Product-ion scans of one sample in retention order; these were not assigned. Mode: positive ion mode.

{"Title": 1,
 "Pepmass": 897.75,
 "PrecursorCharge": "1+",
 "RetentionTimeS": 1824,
 "x": [319.23, 320.14, 321.35, 427.27, 521.14, 599.45, 613.24, 613.79, 614.33, 615.62, 616.57, 639.98, 641.38, 642.39, 684.11, 692.68, 760.89, 766.26, 830.68, 839.17, 897.72],
 "rel": [33, 11, 17, 10, 10, 5, 18, 28, 13, 31, 20, 4, 100, 23, 5, 6, 7, 8, 15, 12, 12]}

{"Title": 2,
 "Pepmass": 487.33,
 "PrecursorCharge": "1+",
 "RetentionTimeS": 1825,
 "x": [375.25, 431.17],
 "rel": [26, 100]}

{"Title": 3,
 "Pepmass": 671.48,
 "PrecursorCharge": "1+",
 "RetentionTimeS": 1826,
 "x": [319.27, 355.39, 358.20, 375.19, 377.38, 468.79, 484.51, 504.47, 509.40, 517.57, 522.14, 534.62, 535.23, 545.33, 550.60, 551.39, 574.40, 589.30, 603.21, 611.50, 625.72, 628.41, 629.52, 633.58, 635.44, 641.62, 653.58, 671.47],
 "rel": [34, 8, 17, 100, 15, 10, 9, 22, 21, 11, 16, 16, 27, 21, 26, 9, 8, 15, 14, 11, 16, 12, 19, 9, 43, 8, 11, 71]}

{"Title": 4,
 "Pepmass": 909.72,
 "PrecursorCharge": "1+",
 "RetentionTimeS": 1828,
 "x": [302.89, 453.26, 469.38, 540.37, 603.58, 604.61, 613.48, 625.51, 626.41, 631.36, 637.53, 639.79, 640.50, 653.50, 665.40, 681.47, 706.53, 729.44, 747.56, 772.51, 791.32, 791.86, 793.21, 849.42, 869.97, 871.54, 880.32, 909.67],
 "rel": [1, 2, 1, 2, 2, 2, 14, 5, 10, 4, 4, 2, 3, 11, 2, 2, 1, 2, 1, 1, 4, 1, 2, 15, 1, 2, 1, 100]}

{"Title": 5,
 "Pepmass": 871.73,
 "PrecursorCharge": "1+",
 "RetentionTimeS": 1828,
 "x": [319.43, 322.95, 433.16, 575.24, 615.51, 643.37, 650.70, 669.50, 710.15, 734.92, 755.18, 803.06, 809.53, 815.92, 824.81, 827.28, 834.07, 835.29, 871.62],
 "rel": [1, 1, 1, 1, 20, 3, 1, 3, 1, 2, 5, 6, 1, 2, 2, 1, 1, 2, 100]}

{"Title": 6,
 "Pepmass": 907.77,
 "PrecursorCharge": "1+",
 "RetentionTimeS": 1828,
 "x": [322.25, 565.44, 603.61, 625.38, 626.30, 674.59, 772.01, 787.43, 848.56, 876.47],
 "rel": [4, 5, 22, 100, 8, 5, 6, 9, 18, 5]}

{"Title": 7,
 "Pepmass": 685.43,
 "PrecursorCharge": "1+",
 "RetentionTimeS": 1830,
 "x": [298.23, 305.29, 365.43, 391.40, 393.15, 407.17, 455.26, 457.35, 499.07, 499.72, 513.46, 517.01, 518.84, 519.40, 541.53, 543.51, 550.39, 551.03, 557.22, 558.22, 560.11, 571.23, 602.11, 608.37, 618.82, 619.39, 627.32, 641.51],
 "rel": [24, 21, 22, 33, 40, 23, 29, 26, 27, 42, 26, 24, 31, 56, 32, 61, 23, 29, 26, 33, 25, 43, 17, 100, 28, 26, 24, 28]}

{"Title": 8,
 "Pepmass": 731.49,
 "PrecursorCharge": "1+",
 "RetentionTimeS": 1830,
 "x": [229.16, 365.39, 379.30, 398.14, 431.21, 474.46, 496.53, 520.61, 543.37, 563.98, 573.65, 583.40, 594.72, 611.48, 615.23, 615.95, 654.14, 663.17, 671.28, 672.92, 673.72, 684.84, 692.83, 695.28, 701.28, 712.91, 713.71, 731.65],
 "rel": [20, 17, 16, 17, 17, 11, 12, 11, 22, 20, 8, 22, 26, 23, 19, 10, 16, 67, 39, 10, 14, 10, 12, 14, 10, 16, 29, 100]}

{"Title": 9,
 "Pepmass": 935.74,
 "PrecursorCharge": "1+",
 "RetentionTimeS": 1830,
 "x": [549.55, 563.51, 639.17, 640.11, 652.66, 678.73, 695.53, 764.73, 815.70, 837.13, 867.41, 867.99, 875.43, 877.48, 901.45, 935.48],
 "rel": [2, 1, 2, 1, 1, 1, 1, 2, 4, 2, 2, 1, 14, 1, 1, 100]}

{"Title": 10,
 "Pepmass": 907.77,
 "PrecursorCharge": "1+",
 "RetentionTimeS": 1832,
 "x": [357.24, 479.23, 603.63, 607.44, 625.52, 703.72, 768.22, 770.56, 776.61, 787.46, 847.38, 889.12, 907.63],
 "rel": [2, 2, 2, 3, 9, 3, 2, 3, 2, 8, 41, 3, 100]}

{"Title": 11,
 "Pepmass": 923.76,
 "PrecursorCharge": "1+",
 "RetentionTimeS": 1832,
 "x": [386.11, 562.74, 571.05, 604.51, 625.66, 626.47, 627.10, 639.71, 640.47, 641.44, 667.24, 687.41, 738.39, 754.78, 786.67, 787.98, 803.27, 849.32, 855.61, 861.70, 863.50, 869.79, 886.86, 887.53, 896.26, 923.58, 924.12],
 "rel": [1, 1, 1, 1, 1, 1, 1, 2, 10, 5, 4, 1, 2, 1, 1, 1, 1, 1, 2, 1, 2, 1, 1, 1, 1, 100, 17]}

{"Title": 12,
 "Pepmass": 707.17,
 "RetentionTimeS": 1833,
 "x": [358.81, 373.13, 393.05, 435.51, 446.43, 467.40, 487.33, 519.26, 533.83, 548.71, 560.15, 577.23, 587.22, 589.40, 591.09, 616.61, 646.47, 647.52, 649.31, 663.33, 689.34, 707.23],
 "rel": [5, 6, 7, 5, 12, 8, 5, 4, 8, 5, 6, 8, 20, 4, 22, 6, 5, 17, 7, 100, 8, 24]}

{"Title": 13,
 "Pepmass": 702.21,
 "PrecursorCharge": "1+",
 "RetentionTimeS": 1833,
 "x": [281.05, 296.76, 299.01, 314.57, 340.99, 358.74, 429.04, 444.75, 460.78, 486.81, 494.38, 544.51, 559.78, 567.01, 575.51, 585.06, 589.37, 602.47, 634.40, 639.95, 655.83, 656.35, 657.88, 660.09, 666.66, 683.25, 684.63, 702.22],
 "rel": [23, 40, 20, 24, 70, 28, 100, 31, 27, 19, 30, 57, 35, 63, 52, 24, 44, 21, 32, 36, 22, 25, 22, 19, 92, 41, 25, 23]}

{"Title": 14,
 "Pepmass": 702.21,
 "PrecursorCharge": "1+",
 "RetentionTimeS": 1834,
 "x": [226.93, 266.87, 296.67, 342.21, 355.05, 362.61, 370.59, 371.11, 387.29, 429.01, 430.04, 430.82, 446.05, 480.42, 498.89, 503.30, 506.66, 566.67, 584.90, 589.25, 634.75, 643.50, 645.22, 656.90, 667.44, 685.38, 701.96, 702.57],
 "rel": [10, 11, 8, 15, 18, 10, 14, 11, 12, 13, 12, 31, 12, 9, 23, 9, 20, 100, 13, 9, 49, 16, 16, 8, 19, 26, 15, 42]}

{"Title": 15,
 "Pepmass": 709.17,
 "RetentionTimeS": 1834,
 "x": [321.28, 339.21, 345.21, 357.00, 428.28, 450.54, 453.08, 472.43, 498.48, 529.45, 540.64, 557.49, 572.50, 589.58, 602.64, 607.28, 627.43, 640.80, 648.34, 649.38, 653.42, 663.33, 664.12, 664.64, 665.32, 677.12, 678.96, 709.33],
 "rel": [14, 15, 6, 10, 6, 6, 6, 10, 6, 7, 26, 9, 5, 8, 12, 29, 11, 25, 16, 43, 12, 100, 19, 6, 10, 17, 6, 61]}

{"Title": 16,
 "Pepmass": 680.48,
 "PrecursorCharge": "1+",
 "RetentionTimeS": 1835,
 "x": [340.27, 365.39, 382.37, 392.87, 399.12, 482.30, 492.50, 493.37, 496.50, 509.23, 522.25, 525.49, 534.43, 544.74, 547.84, 552.18, 575.18, 602.68, 611.74, 621.53, 622.36, 623.32, 636.92, 661.31, 662.36, 663.15, 680.66],
 "rel": [13, 15, 6, 4, 5, 4, 5, 5, 7, 7, 4, 7, 14, 9, 7, 10, 8, 11, 5, 8, 10, 13, 4, 10, 23, 100, 7]}

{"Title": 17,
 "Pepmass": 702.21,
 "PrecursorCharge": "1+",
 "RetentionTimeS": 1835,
 "x": [224.01, 225.15, 294.09, 340.80, 349.50, 357.11, 359.60, 363.42, 393.37, 409.30, 431.08, 434.67, 438.15, 446.72, 519.35, 529.42, 531.08, 536.07, 568.53, 569.06, 586.56, 643.43, 644.48, 645.82, 658.01, 668.83, 685.83, 686.44],
 "rel": [16, 16, 16, 23, 15, 15, 26, 19, 13, 23, 76, 17, 20, 76, 19, 20, 16, 18, 34, 14, 26, 16, 35, 25, 20, 28, 73, 100]}

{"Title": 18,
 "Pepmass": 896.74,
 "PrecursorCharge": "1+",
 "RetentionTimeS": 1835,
 "x": [319.17, 359.18, 599.98, 602.25, 613.48, 615.09, 639.43, 640.75, 692.31, 716.56, 722.34, 759.72, 760.97, 780.50, 836.47, 851.52, 896.56],
 "rel": [9, 1, 2, 1, 12, 1, 20, 1, 3, 1, 1, 2, 1, 2, 2, 2, 100]}

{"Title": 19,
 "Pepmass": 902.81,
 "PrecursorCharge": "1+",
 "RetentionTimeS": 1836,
 "x": [400.99, 465.50, 506.62, 527.90, 530.60, 538.43, 602.78, 603.54, 619.79, 686.14, 736.06, 758.68, 766.93, 782.23, 825.51, 834.36, 834.92, 842.61, 847.26, 857.88, 874.70, 883.93, 885.11, 902.43],
 "rel": [1, 3, 1, 1, 1, 1, 2, 17, 2, 1, 1, 1, 2, 1, 1, 1, 1, 5, 1, 5, 2, 1, 1, 100]}

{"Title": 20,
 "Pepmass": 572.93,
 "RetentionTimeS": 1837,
 "x": [316.99, 317.90, 318.91, 359.81, 488.40, 513.33, 554.72, 572.71],
 "rel": [48, 15, 100, 4, 5, 5, 4, 5]}

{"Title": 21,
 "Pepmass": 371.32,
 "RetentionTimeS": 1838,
 "x": [111.02, 128.91, 146.97, 213.00, 217.14, 220.34, 240.91, 254.79, 258.99, 287.29, 290.11, 303.09, 313.15, 314.27, 330.12, 343.10, 353.25, 355.08, 371.29],
 "rel": [14, 47, 41, 4, 5, 5, 23, 9, 100, 4, 8, 4, 6, 5, 5, 5, 5, 11, 15]}

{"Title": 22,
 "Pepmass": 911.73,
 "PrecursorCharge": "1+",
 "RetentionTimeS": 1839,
 "x": [319.31, 357.48, 362.39, 410.15, 513.34, 613.38, 614.52, 615.45, 626.64, 627.51, 628.51, 629.64, 635.28, 648.46, 653.61, 654.53, 655.38, 677.15, 703.71, 707.27, 775.29, 851.58, 869.49, 881.00, 893.47, 911.64],
 "rel": [1, 1, 1, 1, 1, 12, 8, 4, 2, 4, 10, 1, 2, 1, 3, 14, 2, 2, 1, 1, 1, 1, 2, 2, 1, 100]}

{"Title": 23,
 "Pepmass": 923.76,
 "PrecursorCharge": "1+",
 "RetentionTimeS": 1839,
 "x": [319.19, 553.65, 619.72, 625.46, 639.46, 639.97, 640.55, 641.48, 642.64, 667.47, 788.52, 864.32, 889.02, 906.56, 923.88],
 "rel": [35, 5, 6, 8, 44, 6, 9, 100, 5, 5, 11, 34, 4, 6, 34]}

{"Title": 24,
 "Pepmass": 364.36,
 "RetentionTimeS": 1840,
 "x": [137.21, 153.05, 162.81, 165.16, 168.25, 173.81, 196.18, 210.18, 224.10, 247.29, 252.05, 265.27, 280.33, 282.33, 294.27, 295.27, 296.17, 304.40, 306.84, 308.37, 320.09, 322.33, 335.20, 336.26, 346.11, 346.95, 348.30, 364.43],
 "rel": [11, 8, 8, 6, 12, 7, 21, 7, 20, 15, 13, 9, 11, 94, 15, 5, 6, 6, 5, 11, 9, 8, 5, 15, 11, 13, 5, 100]}

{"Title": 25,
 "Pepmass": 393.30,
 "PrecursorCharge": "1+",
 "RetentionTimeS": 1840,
 "x": [281.15, 325.12, 375.14, 376.04, 393.21],
 "rel": [64, 6, 3, 3, 100]}

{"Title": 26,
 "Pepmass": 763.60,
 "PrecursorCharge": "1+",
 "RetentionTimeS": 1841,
 "x": [393.37, 459.27, 485.51, 505.66, 577.21, 600.84, 604.42, 611.45, 626.90, 643.60, 694.96, 703.43, 705.52, 710.11, 722.51, 745.59],
 "rel": [100, 17, 8, 5, 13, 7, 29, 9, 14, 26, 11, 63, 6, 8, 8, 14]}

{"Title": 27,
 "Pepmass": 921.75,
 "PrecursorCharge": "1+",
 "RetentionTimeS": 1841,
 "x": [319.31, 551.22, 613.50, 639.42, 640.53, 653.37, 664.67, 739.46, 741.31, 801.66, 802.68, 820.85, 836.18, 852.66, 860.33, 861.51, 863.45, 868.75, 874.93, 875.60, 891.04, 903.34, 921.61],
 "rel": [1, 1, 1, 5, 2, 1, 1, 1, 2, 3, 2, 1, 1, 3, 2, 19, 4, 2, 1, 2, 2, 4, 100]}

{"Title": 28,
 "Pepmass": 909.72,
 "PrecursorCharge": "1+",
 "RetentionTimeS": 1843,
 "x": [572.25, 605.25, 608.79, 613.52, 614.36, 625.63, 626.35, 627.46, 639.61, 652.70, 653.52, 654.58, 790.67, 842.98, 850.01, 850.56, 892.52],
 "rel": [4, 4, 5, 100, 14, 8, 5, 12, 5, 4, 65, 20, 5, 8, 4, 8, 7]}

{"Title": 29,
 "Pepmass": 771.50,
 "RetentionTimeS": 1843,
 "x": [397.34, 430.54, 433.51, 469.19, 489.45, 503.48, 519.15, 543.37, 565.37, 566.79, 595.66, 611.42, 625.27, 634.66, 653.00, 655.05, 662.19, 663.10, 667.50, 671.34, 688.16, 695.55, 702.86, 712.53, 713.66, 739.52, 753.43, 771.56],
 "rel": [8, 11, 13, 100, 13, 8, 23, 28, 7, 41, 8, 8, 16, 11, 9, 8, 23, 10, 8, 10, 15, 11, 11, 9, 9, 20, 22, 84]}

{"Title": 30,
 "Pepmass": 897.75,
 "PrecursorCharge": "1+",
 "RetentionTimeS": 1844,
 "x": [319.20, 321.12, 613.45, 615.32, 616.51, 636.80, 639.55, 640.30, 641.47, 642.51, 686.11, 782.35, 812.67, 838.51, 880.47],
 "rel": [12, 23, 13, 24, 11, 4, 6, 4, 100, 24, 4, 5, 6, 4, 6]}

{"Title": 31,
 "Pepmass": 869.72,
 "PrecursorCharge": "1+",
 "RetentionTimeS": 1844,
 "x": [293.38, 294.08, 319.23, 320.61, 573.55, 613.51, 614.59, 615.66, 633.33, 638.36, 656.59, 666.04, 671.11, 744.62, 750.57, 752.87, 764.39, 802.23, 806.95, 810.41, 816.08, 817.54, 869.78],
 "rel": [19, 4, 38, 6, 11, 100, 16, 7, 10, 5, 19, 5, 9, 5, 4, 6, 12, 7, 5, 5, 7, 5, 17]}

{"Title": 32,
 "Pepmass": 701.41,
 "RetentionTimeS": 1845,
 "x": [282.11, 362.28, 389.40, 415.33, 419.53, 448.59, 471.60, 491.26, 497.20, 505.17, 506.97, 531.52, 549.33, 553.26, 564.85, 565.56, 571.12, 574.88, 632.79, 633.78, 641.36, 643.12, 654.30, 655.47, 657.45, 659.66, 673.58, 701.49],
 "rel": [8, 7, 15, 7, 8, 9, 4, 12, 9, 13, 3, 15, 18, 18, 14, 12, 8, 2, 9, 5, 14, 7, 13, 19, 15, 27, 12, 100]}

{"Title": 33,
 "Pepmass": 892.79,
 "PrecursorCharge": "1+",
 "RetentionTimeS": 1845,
 "x": [423.05, 648.13, 669.34, 702.88, 704.45, 756.05, 756.66, 793.22, 824.14, 832.49, 834.51, 848.18, 874.57, 875.61, 892.90],
 "rel": [4, 3, 8, 4, 4, 16, 9, 25, 16, 62, 24, 19, 7, 14, 100]}

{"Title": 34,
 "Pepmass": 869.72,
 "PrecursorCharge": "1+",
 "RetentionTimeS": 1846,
 "x": [275.32, 291.08, 311.20, 319.30, 422.28, 468.98, 533.40, 543.38, 586.48, 613.42, 632.69, 645.24, 654.66, 673.38, 695.39, 732.50, 750.80, 787.50, 800.73, 809.10, 811.41, 822.64, 823.52, 825.67, 869.66],
 "rel": [1, 1, 1, 4, 1, 1, 2, 1, 2, 10, 1, 1, 1, 1, 1, 1, 1, 1, 2, 5, 2, 1, 1, 1, 100]}

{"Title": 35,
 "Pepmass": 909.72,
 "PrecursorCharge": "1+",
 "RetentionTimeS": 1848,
 "x": [575.20, 592.44, 593.64, 603.65, 604.54, 606.49, 613.55, 616.51, 625.36, 626.48, 627.37, 631.27, 651.51, 653.50, 657.34, 659.36, 706.14, 721.35, 729.48, 773.79, 788.99, 803.67, 849.43, 862.66, 872.97, 909.63],
 "rel": [1, 1, 1, 1, 1, 1, 10, 1, 5, 11, 2, 1, 1, 8, 1, 1, 1, 1, 1, 1, 1, 1, 7, 1, 1, 100]}

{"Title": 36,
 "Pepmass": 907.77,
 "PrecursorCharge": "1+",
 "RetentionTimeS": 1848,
 "x": [342.90, 456.29, 603.45, 611.56, 619.42, 625.44, 626.47, 651.09, 686.92, 728.49, 771.65, 772.45, 788.32, 820.50, 840.52, 847.45, 848.48, 852.24],
 "rel": [7, 9, 32, 5, 5, 100, 18, 9, 6, 4, 6, 9, 9, 5, 10, 6, 57, 6]}

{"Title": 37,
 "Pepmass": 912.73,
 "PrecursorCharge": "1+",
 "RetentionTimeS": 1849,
 "x": [319.16, 333.46, 613.56, 614.58, 615.48, 616.47, 625.51, 630.41, 639.59, 654.26, 655.48, 656.36, 769.58, 778.16, 844.18, 852.18, 866.40, 883.59, 894.42, 912.73],
 "rel": [4, 2, 32, 5, 23, 6, 2, 1, 2, 2, 32, 3, 2, 2, 2, 3, 2, 1, 1, 100]}

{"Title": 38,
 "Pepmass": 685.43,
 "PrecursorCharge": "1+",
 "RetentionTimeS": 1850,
 "x": [387.30, 399.17, 452.03, 459.37, 474.61, 477.29, 501.49, 504.64, 519.46, 532.58, 536.12, 538.87, 549.89, 560.31, 566.86, 600.85, 603.64, 604.22, 617.58, 618.24, 619.07, 626.31, 642.66, 657.96, 667.38, 668.32, 669.25, 685.73],
 "rel": [27, 17, 19, 20, 14, 15, 16, 18, 11, 14, 12, 9, 10, 20, 10, 29, 22, 53, 67, 25, 54, 25, 44, 10, 28, 59, 14, 100]}

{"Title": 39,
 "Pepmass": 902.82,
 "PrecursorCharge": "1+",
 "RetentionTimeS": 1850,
 "x": [412.60, 467.13, 475.22, 569.84, 603.48, 604.48, 605.22, 629.28, 630.79, 657.82, 671.29, 675.71, 701.67, 709.38, 734.96, 744.20, 762.11, 781.27, 787.62, 821.64, 834.56, 843.42, 867.51, 873.16, 875.34, 885.12, 885.75, 886.88],
 "rel": [13, 17, 10, 12, 100, 25, 12, 7, 13, 7, 11, 20, 7, 16, 17, 22, 18, 12, 6, 14, 11, 60, 11, 7, 12, 23, 23, 24]}

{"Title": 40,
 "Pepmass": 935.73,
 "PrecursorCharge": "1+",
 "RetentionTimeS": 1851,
 "x": [432.87, 585.42, 618.58, 637.40, 638.53, 639.63, 641.66, 653.66, 654.67, 694.84, 701.20, 755.15, 814.91, 815.59, 837.41, 849.63, 860.79, 866.89, 867.59, 874.28, 875.52, 897.14, 925.63, 935.67],
 "rel": [1, 1, 1, 3, 1, 2, 2, 2, 3, 1, 1, 1, 2, 2, 2, 3, 1, 1, 2, 1, 17, 2, 2, 100]}

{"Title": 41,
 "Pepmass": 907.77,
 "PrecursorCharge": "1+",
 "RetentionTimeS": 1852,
 "x": [356.10, 567.07, 589.04, 596.33, 603.39, 611.59, 619.65, 624.40, 625.50, 651.50, 761.26, 771.97, 787.40, 834.23, 839.08, 847.37, 847.99, 871.53, 889.49, 907.78],
 "rel": [2, 1, 1, 1, 1, 3, 1, 1, 9, 3, 2, 1, 13, 2, 3, 16, 4, 1, 4, 100]}

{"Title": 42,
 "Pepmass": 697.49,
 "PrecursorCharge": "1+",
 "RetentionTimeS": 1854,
 "x": [283.45, 284.26, 311.18, 312.32, 325.41, 380.38, 395.59, 413.44, 445.37, 458.20, 469.15, 471.12, 486.19, 550.20, 555.33, 557.65, 560.79, 578.98, 593.23, 611.28, 615.36, 624.28, 628.15, 629.07, 637.14, 638.39, 661.86, 697.51],
 "rel": [4, 3, 39, 12, 3, 3, 5, 23, 14, 3, 14, 3, 5, 5, 3, 7, 3, 4, 6, 4, 16, 3, 8, 17, 58, 6, 3, 100]}

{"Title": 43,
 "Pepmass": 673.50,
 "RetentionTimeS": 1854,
 "x": [319.20, 321.51, 331.15, 375.38, 376.55, 377.49, 385.52, 392.36, 450.17, 458.32, 478.65, 479.32, 506.65, 529.16, 536.78, 543.62, 552.45, 557.14, 568.13, 580.93, 600.64, 614.24, 615.23, 619.25, 654.53, 655.21, 656.28, 673.79],
 "rel": [100, 18, 11, 43, 13, 18, 7, 7, 8, 7, 8, 7, 12, 34, 33, 7, 7, 11, 9, 15, 9, 11, 9, 12, 25, 56, 10, 54]}

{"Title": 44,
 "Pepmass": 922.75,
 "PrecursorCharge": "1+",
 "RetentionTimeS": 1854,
 "x": [319.29, 639.43, 640.54, 650.78, 786.43, 796.36, 802.66, 806.55, 862.54, 922.59],
 "rel": [19, 81, 6, 4, 13, 4, 9, 4, 17, 100]}

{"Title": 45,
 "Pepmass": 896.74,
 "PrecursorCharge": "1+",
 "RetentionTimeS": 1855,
 "x": [317.27, 319.24, 336.51, 613.44, 639.48, 692.55, 760.62, 828.70, 836.33, 838.17, 843.24, 896.60],
 "rel": [1, 5, 2, 12, 23, 1, 1, 2, 2, 1, 1, 100]}

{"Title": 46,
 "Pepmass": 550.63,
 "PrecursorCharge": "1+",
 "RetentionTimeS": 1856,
 "x": [298.35, 357.06, 385.40, 414.66, 431.24, 435.34, 467.12, 469.55, 481.12, 483.44, 491.12, 492.36, 495.46, 510.37, 533.14, 550.66],
 "rel": [1, 1, 1, 1, 2, 1, 1, 1, 1, 1, 2, 1, 1, 1, 1, 100]}

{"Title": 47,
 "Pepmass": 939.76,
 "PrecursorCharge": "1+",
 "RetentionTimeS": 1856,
 "x": [336.27, 430.84, 515.68, 640.51, 641.47, 642.49, 653.33, 654.52, 656.66, 734.79, 770.86, 785.78, 795.69, 820.81, 871.04, 881.76, 920.84, 939.63],
 "rel": [1, 1, 1, 10, 1, 4, 3, 1, 3, 2, 1, 1, 2, 1, 1, 1, 1, 100]}

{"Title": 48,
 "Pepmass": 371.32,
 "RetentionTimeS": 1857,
 "x": [110.97, 128.91, 146.90, 234.87, 240.96, 254.80, 258.93, 302.16, 343.25, 353.18, 354.15, 355.10, 371.47],
 "rel": [6, 64, 72, 6, 34, 11, 100, 5, 6, 10, 7, 5, 45]}

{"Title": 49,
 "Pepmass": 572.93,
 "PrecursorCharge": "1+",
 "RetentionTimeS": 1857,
 "x": [316.83, 317.90, 318.88, 410.24, 515.48, 528.30, 545.36, 554.21],
 "rel": [38, 21, 100, 6, 5, 6, 7, 4]}

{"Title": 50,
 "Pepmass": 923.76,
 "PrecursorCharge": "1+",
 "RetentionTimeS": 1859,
 "x": [319.45, 321.37, 416.42, 613.51, 625.34, 627.44, 639.53, 640.49, 641.47, 643.64, 645.29, 658.51, 666.61, 667.55, 791.91, 806.29, 864.32],
 "rel": [10, 4, 5, 5, 5, 15, 58, 13, 100, 5, 6, 8, 4, 7, 5, 11, 5]}

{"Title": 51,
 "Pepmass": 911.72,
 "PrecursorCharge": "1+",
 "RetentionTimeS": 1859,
 "x": [307.32, 452.46, 563.57, 613.37, 614.41, 615.45, 625.65, 626.58, 628.51, 653.56, 654.63, 655.52, 659.83, 779.43, 842.82, 851.12, 852.18, 865.39, 882.65, 883.16, 911.80],
 "rel": [2, 2, 1, 6, 17, 4, 1, 2, 1, 5, 8, 12, 1, 1, 1, 5, 2, 2, 1, 1, 100]}

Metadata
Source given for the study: sea water
Acquired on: TSQ Vantage (Thermo Scientific)
Material: surface seawater
Setting: coastal bay, surface water
Method: reverse phase LC, TSQ Vantage SRM, ESI
Title: MetaboLights MTBLS293 - GNPS Metabolites from surface seawater collected in Narragansett Bay
Accession: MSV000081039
